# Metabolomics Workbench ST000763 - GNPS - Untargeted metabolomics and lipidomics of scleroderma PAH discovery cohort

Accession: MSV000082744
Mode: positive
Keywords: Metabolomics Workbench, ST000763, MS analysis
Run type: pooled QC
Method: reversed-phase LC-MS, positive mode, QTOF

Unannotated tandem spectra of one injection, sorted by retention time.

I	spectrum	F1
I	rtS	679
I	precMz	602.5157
#Mass,RelativeIntensity
602.517,100
88.114,40
537.245,7
88.076,6
369.351,5
515.298,2
460.237,2
525.223,2
519.273,2
212.122,2

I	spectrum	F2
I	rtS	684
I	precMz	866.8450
#Mass,RelativeIntensity
579.535,100
593.582,36
565.556,11
621.618,9
849.822,9
806.594,6
586.583,5
649.639,4
551.502,4
808.614,4
369.340,3
264.270,3

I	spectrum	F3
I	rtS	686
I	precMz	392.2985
#Mass,RelativeIntensity
149.023,100
150.027,47
167.034,11
280.163,6
168.038,6
271.940,5
296.915,4
331.951,4
279.162,4
314.924,4
71.087,3

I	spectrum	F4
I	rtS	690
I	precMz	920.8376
#Mass,RelativeIntensity
623.576,100
920.841,79
647.576,15
369.352,8

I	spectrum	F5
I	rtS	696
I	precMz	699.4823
#Mass,RelativeIntensity
601.518,100
579.537,87
639.163,15
369.347,7
370.353,7
522.141,6
592.376,4

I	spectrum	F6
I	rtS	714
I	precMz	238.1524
#Mass,RelativeIntensity
238.156,100
196.144,35
196.931,8
196.099,8
154.099,7
84.084,5
139.087,5
221.159,4
88.111,4
112.046,3
80.951,3
95.020,1

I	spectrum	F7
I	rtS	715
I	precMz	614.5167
#Mass,RelativeIntensity
614.514,100
100.113,25
579.376,15
563.338,12
281.018,9
549.326,5
597.368,4
266.997,3
597.404,3
295.031,3
309.041,2
252.988,2
555.167,2
597.462,2

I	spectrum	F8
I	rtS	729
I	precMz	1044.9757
#Mass,RelativeIntensity
1044.986,100
687.627,15
747.721,15
659.595,15
745.706,11
603.533,5
771.722,2
631.570,1
575.499,1
715.657,1
743.689,1
577.518,1
1027.969,1
717.675,1

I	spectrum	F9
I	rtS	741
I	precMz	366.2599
#Mass,RelativeIntensity
279.094,100
88.113,45
201.047,13
366.260,10
223.110,4

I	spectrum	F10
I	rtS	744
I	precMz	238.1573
#Mass,RelativeIntensity
238.155,100
196.142,26
88.113,11
84.082,10
196.106,8
154.066,7
112.051,6
95.023,4

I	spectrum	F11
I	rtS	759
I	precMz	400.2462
#Mass,RelativeIntensity
88.114,100
400.248,59
88.076,18
74.098,14
339.971,12
339.937,9
279.929,5
220.920,4
128.953,4

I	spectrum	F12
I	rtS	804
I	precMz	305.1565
#Mass,RelativeIntensity
305.158,100
222.969,10
184.971,7
98.976,6
104.989,3
80.947,3
200.927,2
185.917,2
59.065,2

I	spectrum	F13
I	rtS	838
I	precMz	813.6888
#Mass,RelativeIntensity
813.681,100
184.073,30
628.538,3
795.672,1
185.078,1

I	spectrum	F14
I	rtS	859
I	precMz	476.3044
#Mass,RelativeIntensity
476.307,100
459.278,38
415.979,10
88.113,7
128.952,1

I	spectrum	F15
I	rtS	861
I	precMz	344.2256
#Mass,RelativeIntensity
327.079,100
327.008,47
98.985,25
250.999,21
174.992,18
215.025,7
327.201,4
152.064,4
153.071,3

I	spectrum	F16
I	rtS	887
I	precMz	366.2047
#Mass,RelativeIntensity
279.093,100
88.113,33
366.200,32
201.048,12
223.108,5
296.916,4
263.018,4
314.928,3

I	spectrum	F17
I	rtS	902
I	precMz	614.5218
#Mass,RelativeIntensity
614.516,100
100.112,23
579.373,19
281.014,16
563.344,13
549.323,4
295.032,4
597.385,4
266.999,4
551.310,3
252.982,3
224.952,2
309.049,2
521.252,2

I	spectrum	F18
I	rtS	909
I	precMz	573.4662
#Mass,RelativeIntensity
573.462,100
59.063,20
513.186,4

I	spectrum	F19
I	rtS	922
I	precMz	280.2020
#Mass,RelativeIntensity
98.977,100
202.050,55
280.202,53
150.027,50
159.032,48
149.024,45
160.036,42
160.002,36
158.997,34
201.047,31
99.979,28
220.057,24
238.154,22
220.097,16

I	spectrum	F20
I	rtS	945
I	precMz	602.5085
#Mass,RelativeIntensity
602.501,100
88.114,31
88.077,10
537.269,5
555.251,2
525.217,2

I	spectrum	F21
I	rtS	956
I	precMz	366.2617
#Mass,RelativeIntensity
279.093,100
88.113,40
201.046,10
223.107,5

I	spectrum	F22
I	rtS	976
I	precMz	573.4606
#Mass,RelativeIntensity
573.455,100
59.063,37
513.224,35
513.162,20
261.122,8
453.179,7
490.295,6
457.236,6
453.194,4
88.110,2
513.189,2

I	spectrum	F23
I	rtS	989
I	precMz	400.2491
#Mass,RelativeIntensity
88.113,100
400.253,59
74.098,16
88.077,15
279.932,14
339.969,13
355.996,6
220.921,6
295.958,4
383.271,3

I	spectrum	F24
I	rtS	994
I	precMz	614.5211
#Mass,RelativeIntensity
614.514,100
579.375,20
100.112,20
563.340,15
281.014,13
549.322,5
252.983,4
295.029,4
266.999,3
309.049,2
597.372,2
597.425,1
238.963,1
83.087,1

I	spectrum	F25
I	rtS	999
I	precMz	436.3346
#Mass,RelativeIntensity
391.286,100
149.024,72
271.977,64
263.056,50
167.035,18
353.181,13
213.936,10
375.969,9
88.118,9
105.033,7
169.906,6
100.112,6
88.111,3

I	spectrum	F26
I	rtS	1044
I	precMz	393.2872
#Mass,RelativeIntensity
393.292,100
149.023,72
150.026,63
151.028,43
297.916,23
333.021,21
332.957,20
315.925,18
286.972,12
272.944,11
168.038,9
167.034,9
271.939,7
287.892,6

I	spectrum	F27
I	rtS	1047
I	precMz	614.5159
#Mass,RelativeIntensity
614.513,100
100.113,28
563.341,15
579.372,12
281.015,10
597.383,5
597.452,4
549.326,4
295.030,4
267.000,4
252.981,3
309.042,2
83.089,1
579.537,1

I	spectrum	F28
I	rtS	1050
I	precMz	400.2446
#Mass,RelativeIntensity
88.113,100
400.247,59
339.973,23
88.078,18
74.098,15
279.933,13
220.920,9
338.961,7
295.966,4
128.955,4

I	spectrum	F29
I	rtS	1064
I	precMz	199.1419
#Mass,RelativeIntensity
157.975,100
199.143,36
98.962,32
98.976,25
116.949,23
158.012,22
57.937,14
180.977,12
113.985,10
138.968,9
85.942,7
157.096,6
130.963,5

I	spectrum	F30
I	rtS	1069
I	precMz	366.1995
#Mass,RelativeIntensity
279.094,100
201.046,23
366.201,21
296.916,20
88.115,16
331.952,15
348.978,13
314.927,12
324.184,6
286.889,6
282.192,5
164.919,5
223.112,5
280.921,4

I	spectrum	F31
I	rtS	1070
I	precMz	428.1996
#Mass,RelativeIntensity
100.114,100
367.997,36
338.859,31
102.129,23
356.870,21
323.887,20
88.112,18
306.849,17
391.822,14
83.089,12
303.915,10
164.921,10
367.911,8
128.954,7

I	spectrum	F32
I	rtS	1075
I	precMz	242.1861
#Mass,RelativeIntensity
159.151,100
102.100,5
67.054,4

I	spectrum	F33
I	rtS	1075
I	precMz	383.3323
#Mass,RelativeIntensity
383.330,100
130.933,12
88.113,6
218.923,5
218.965,5
81.071,5
284.855,2
59.063,1

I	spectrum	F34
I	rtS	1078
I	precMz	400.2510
#Mass,RelativeIntensity
88.113,100
400.248,73
88.077,59
74.098,15
271.157,10
100.113,9
339.974,9
341.098,5
383.281,4
339.888,4
271.148,4

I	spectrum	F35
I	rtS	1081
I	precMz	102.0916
#Mass,RelativeIntensity
102.093,100
60.047,75
60.084,19
58.068,11
74.098,7
72.083,3
57.076,2

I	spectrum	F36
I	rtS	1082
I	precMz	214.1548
#Mass,RelativeIntensity
214.158,100
197.131,59
155.082,44
113.033,35
127.087,20
197.116,16
197.143,16
112.963,12
155.091,7
55.058,4

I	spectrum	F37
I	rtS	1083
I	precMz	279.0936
#Mass,RelativeIntensity
98.976,100
279.091,77
158.997,72
159.034,39
201.047,35
219.054,29
219.089,16
219.019,13
149.020,10
173.050,10
136.919,6
177.948,4
54.988,4

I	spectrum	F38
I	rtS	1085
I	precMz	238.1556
#Mass,RelativeIntensity
238.153,100
136.924,47
196.922,20
84.083,16
109.038,11
196.105,9
155.081,9
98.978,9
137.036,8
196.151,8
56.969,7
196.982,3
221.144,3

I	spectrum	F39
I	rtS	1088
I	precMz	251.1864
#Mass,RelativeIntensity
149.025,100
251.183,57
177.054,39
209.180,17
190.997,16
233.057,16
98.986,13
205.087,11
121.032,10
59.056,10
233.110,10
205.128,8
172.940,7
102.128,7

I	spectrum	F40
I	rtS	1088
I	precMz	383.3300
#Mass,RelativeIntensity
383.332,100
322.990,20
130.934,18
172.981,12
339.003,10
278.970,9
218.947,7
216.972,5
218.908,5
112.921,5
202.970,4
234.979,4
174.922,4
190.989,4

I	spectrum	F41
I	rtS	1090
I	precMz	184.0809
#Mass,RelativeIntensity
143.053,100
101.106,84
83.000,68
124.023,58
184.082,54
101.009,34
84.083,6

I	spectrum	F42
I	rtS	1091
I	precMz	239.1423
#Mass,RelativeIntensity
239.140,100
197.091,19
194.928,16
163.077,15
105.034,14
152.916,11
180.977,8
155.044,8
170.079,7
161.007,5
110.023,5
127.057,5
169.100,4
155.082,4

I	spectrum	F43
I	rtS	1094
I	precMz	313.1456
#Mass,RelativeIntensity
149.024,100
91.056,77
313.143,66
205.084,25
239.069,4

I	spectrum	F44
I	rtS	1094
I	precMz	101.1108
#Mass,RelativeIntensity
101.112,100
84.090,30
56.061,25
59.063,22
55.058,18
83.088,3
83.002,1

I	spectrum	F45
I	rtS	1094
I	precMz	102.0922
#Mass,RelativeIntensity
60.047,100
102.092,98
60.083,18
58.068,8
74.099,6

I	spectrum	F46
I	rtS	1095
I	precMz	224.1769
#Mass,RelativeIntensity
224.175,100
123.061,35
182.124,19
165.052,16
150.020,13
141.141,12
140.084,12
91.055,7
93.073,3

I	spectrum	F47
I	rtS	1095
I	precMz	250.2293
#Mass,RelativeIntensity
124.087,100
208.178,92
166.133,62
88.110,35
166.094,27
208.140,24
100.110,18
171.134,17
167.156,16
83.089,15
215.123,12
100.120,8
164.921,5
83.063,4

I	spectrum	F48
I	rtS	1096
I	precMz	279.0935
#Mass,RelativeIntensity
98.976,100
158.997,97
279.092,71
159.033,56
201.048,33
219.052,30
219.019,26
219.090,16
149.026,12
171.039,4
54.988,4
136.920,4
205.086,3

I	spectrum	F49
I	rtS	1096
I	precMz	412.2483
#Mass,RelativeIntensity
100.113,100
83.088,8
395.264,5

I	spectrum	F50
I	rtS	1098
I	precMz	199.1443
#Mass,RelativeIntensity
157.975,100
158.011,73
98.976,71
98.963,47
116.949,30
57.936,23
157.091,20
113.985,19
180.977,14
126.966,13
199.143,11
84.087,6
129.104,6
157.063,6

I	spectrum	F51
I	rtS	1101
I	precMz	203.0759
#Mass,RelativeIntensity
143.054,100
83.000,96
101.009,70
143.020,44
128.952,12
83.999,6
114.914,5
173.109,4
102.956,3
98.099,3

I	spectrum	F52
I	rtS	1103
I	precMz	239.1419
#Mass,RelativeIntensity
239.139,100
105.034,36
194.920,19
197.114,16
197.151,16
155.044,16
170.087,15
128.031,10
154.081,8
152.066,7
197.093,7
163.077,7
152.914,6
180.979,6

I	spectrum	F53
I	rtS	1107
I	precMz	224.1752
#Mass,RelativeIntensity
224.177,100
149.020,9
91.054,9
77.041,8
138.968,8
182.124,8
150.028,5
122.079,4
165.053,4
82.027,3

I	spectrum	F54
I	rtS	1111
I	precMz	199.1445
#Mass,RelativeIntensity
157.975,100
98.976,60
199.143,50
158.013,40
138.970,24
98.963,23
116.948,18
180.977,13
99.016,10
111.056,10
140.001,10
57.938,9
126.973,8
97.992,8
